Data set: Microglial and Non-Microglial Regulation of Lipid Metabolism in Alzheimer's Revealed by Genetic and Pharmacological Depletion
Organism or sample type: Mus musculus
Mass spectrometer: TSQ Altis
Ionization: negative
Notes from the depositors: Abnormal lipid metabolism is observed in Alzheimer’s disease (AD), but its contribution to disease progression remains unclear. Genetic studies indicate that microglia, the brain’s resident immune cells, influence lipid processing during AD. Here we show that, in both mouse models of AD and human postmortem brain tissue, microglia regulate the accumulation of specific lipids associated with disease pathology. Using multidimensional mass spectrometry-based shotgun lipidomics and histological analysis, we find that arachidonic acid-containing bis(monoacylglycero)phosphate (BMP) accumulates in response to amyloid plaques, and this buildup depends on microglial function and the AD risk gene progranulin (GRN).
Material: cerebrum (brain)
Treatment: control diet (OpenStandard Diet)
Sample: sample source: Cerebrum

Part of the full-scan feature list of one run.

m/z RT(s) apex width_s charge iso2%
927.0 23 2.4e4 10 - -
950.5 23 2.4e4 10 - -
954.0 23 2.3e4 6 - -
639.4 23 2.3e4 34 - -
692.3 23 2.3e4 3 - -
648.5 23 2.2e4 30 - -
969.7 23 2.2e4 12 - -
905.3 23 2.2e4 10 - -
616.4 23 2.1e4 12 - -
695.3 23 2.1e4 14 1 -
628.4 23 2.1e4 6 - -
939.4 23 2.0e4 7 - -
938.4 23 2.0e4 8 - -
697.5 23 1.9e4 11 - -
985.3 23 1.9e4 11 - -
662.3 23 1.8e4 9 - -
670.6 23 1.8e4 7 - -
622.2 23 1.6e4 10 - -
802.0 23 1.5e4 6 - -
686.5 24 3.9e5 6 1 -
774.6 24 1.6e5 29 - -
726.6 24 7.9e4 28 - -
701.5 24 7.9e4 5 - -
844.8 24 7.3e4 28 1 -
722.5 24 6.8e4 30 - -
809.7 24 6.7e4 27 - -
816.7 24 4.0e4 28 - -
814.7 24 3.9e4 6 1 -
674.3 24 3.8e4 5 1 -
605.4 24 3.6e4 27 1 -
813.4 24 3.5e4 27 - -
784.6 24 3.4e4 7 - -
658.5 24 3.4e4 36 - -
637.4 24 3.3e4 8 1 -
661.7 24 3.2e4 4 - -
879.5 24 3.2e4 30 - -
856.7 24 3.0e4 6 - -
965.5 24 2.9e4 6 1 -
754.6 24 2.9e4 30 - -
951.4 24 2.8e4 30 - -
642.4 24 2.8e4 34 - -
986.0 24 2.7e4 2 - -
711.5 24 2.6e4 28 - -
691.5 24 2.6e4 26 - -
983.9 24 2.6e4 30 - -
650.5 24 2.6e4 8 - -
997.3 24 2.5e4 27 1 -
677.3 24 2.5e4 33 - -
996.0 24 2.4e4 6 - -
935.3 24 2.4e4 12 1 -
629.5 24 2.4e4 10 - -
917.4 24 2.3e4 15 - -
855.5 24 2.3e4 31 - -
999.3 24 2.3e4 12 - -
670.3 24 2.2e4 6 - -
668.5 24 2.1e4 30 - -
707.3 24 2.0e4 28 - -
635.4 24 2.0e4 32 - -
666.2 24 1.5e4 6 - -
678.5 25 4.4e5 29 1 11
684.6 25 1.5e5 30 1 -
862.7 25 1.1e5 31 1 -
824.6 25 8.4e4 32 1 -
840.6 25 8.1e4 32 1 -
890.7 25 7.9e4 29 1 -
986.9 25 3.7e4 3 1 -
645.3 25 3.3e4 3 - -
643.4 25 3.2e4 6 - -
914.5 25 3.2e4 4 - -
871.7 25 3.2e4 8 - -
897.5 25 3.1e4 26 1 -
659.4 25 3.1e4 33 1 -
782.5 25 3.1e4 10 - -
700.5 25 3.1e4 31 - -
915.6 25 3.0e4 26 - -
903.5 25 2.8e4 29 - -
931.6 25 2.7e4 9 - -
609.4 25 2.7e4 26 - -
759.5 25 2.7e4 32 - -
719.4 25 2.5e4 9 - -
978.6 25 2.5e4 29 - -
930.5 25 2.5e4 26 - -
641.3 25 2.4e4 10 - -
912.7 25 2.4e4 27 - -
992.5 25 2.4e4 10 1 -
902.0 25 2.4e4 26 1 -
971.1 25 2.3e4 4 - -
683.5 25 2.3e4 26 - -
929.2 25 2.3e4 29 - -
988.3 25 2.3e4 27 1 -
953.0 25 2.2e4 25 - -
873.8 25 2.2e4 4 - -
949.6 25 2.2e4 28 - -
993.9 25 2.1e4 26 - -
772.1 25 2.1e4 6 - -
960.3 25 2.0e4 8 - -
624.5 25 1.9e4 6 - -
868.0 25 1.8e4 26 - -
698.8 25 1.8e4 5 - -
996.5 25 1.7e4 8 - -
676.4 25 1.5e4 35 - -
666.5 25 1.4e4 27 - -
977.1 25 1.0e4 25 - -
885.6 26 3.6e5 30 1 21
790.6 26 3.5e5 29 1 21
788.6 26 2.3e5 30 1 -
794.6 26 1.5e5 28 1 -
746.6 26 1.2e5 28 - -
767.6 26 8.6e4 29 1 -
600.5 26 8.2e4 4 1 -
786.6 26 6.9e4 9 1 -
883.6 26 6.2e4 30 1 -
811.6 26 5.7e4 30 - -
693.5 26 5.6e4 32 1 -
805.6 26 5.2e4 4 1 -
763.6 26 4.9e4 3 - -
807.6 26 4.8e4 6 - -
742.6 26 4.6e4 25 1 -
814.3 26 4.4e4 28 - -
833.9 26 4.3e4 26 - -
820.6 26 4.3e4 26 1 -
617.4 26 4.0e4 3 - -
760.8 26 4.0e4 6 - -
757.4 26 3.8e4 27 - -
842.6 26 3.5e4 37 - -
770.6 26 3.5e4 30 - -
910.6 26 3.4e4 23 - -
907.9 26 3.3e4 29 - -
620.5 26 3.2e4 4 - -
933.7 26 3.2e4 25 - -
909.6 26 3.1e4 35 - -
961.5 26 2.9e4 24 - -
611.3 26 2.9e4 7 - -
802.6 26 2.9e4 8 - -
602.4 26 2.8e4 33 - -
781.4 26 2.8e4 7 - -
894.5 26 2.6e4 6 - -
828.7 26 2.6e4 30 - -
664.4 26 2.6e4 4 - -
869.4 26 2.5e4 34 - -
625.5 26 2.5e4 6 - -
713.4 26 2.4e4 30 - -
644.4 26 2.4e4 10 - -
867.5 26 2.4e4 30 - -
939.9 26 2.3e4 27 - -
690.3 26 2.2e4 8 - -
695.6 26 2.2e4 29 - -
896.8 26 2.2e4 29 - -
950.0 26 2.2e4 24 - -
717.5 26 2.2e4 9 - -
868.4 26 2.2e4 5 - -
944.0 26 2.2e4 6 - -
902.4 26 2.0e4 30 - -
652.1 26 1.9e4 6 - -
620.0 26 1.9e4 27 - -
974.7 26 1.9e4 6 - -
663.4 26 1.9e4 6 - -
651.4 26 1.8e4 12 - -
656.4 26 1.7e4 34 - -
604.4 26 1.6e4 10 - -
719.6 26 1.6e4 4 - -
946.5 26 1.5e4 35 - -
935.8 26 1.5e4 26 - -
654.4 26 1.3e4 4 - -
888.7 26 1.7e5 29 1 -
750.6 26 1.3e5 28 1 -
808.7 26 1.1e5 28 - -
762.6 26 1.1e5 27 1 -
749.6 26 9.6e4 30 - -
721.5 26 7.6e4 27 - -
838.6 26 7.3e4 31 1 -
775.6 26 7.3e4 8 - -
857.6 26 7.1e4 30 1 -
822.6 26 6.8e4 28 1 -
727.6 26 6.3e4 27 - -
846.7 26 5.7e4 30 - -
848.7 26 5.4e4 35 1 -
878.7 26 5.2e4 26 - -
745.5 26 5.1e4 32 - -
738.5 26 5.0e4 30 1 -
865.6 26 4.8e4 31 - -
906.5 26 4.8e4 31 1 -
852.4 26 4.3e4 26 - -
699.5 26 4.2e4 27 - -
761.6 26 4.2e4 28 - -
673.4 26 4.2e4 32 - -
880.5 26 4.1e4 30 1 -
760.4 26 4.1e4 32 - -
764.6 26 4.1e4 33 - -
752.5 26 4.0e4 26 1 -
765.5 26 3.9e4 26 - -
882.7 26 3.6e4 35 - -
859.6 26 3.6e4 37 - -
740.5 26 3.3e4 28 - -
831.5 26 3.3e4 30 - -
619.4 26 3.2e4 30 - -
634.5 26 3.1e4 3 - -
911.3 26 3.1e4 24 - -
608.4 26 2.9e4 6 - -
647.4 26 2.8e4 29 - -
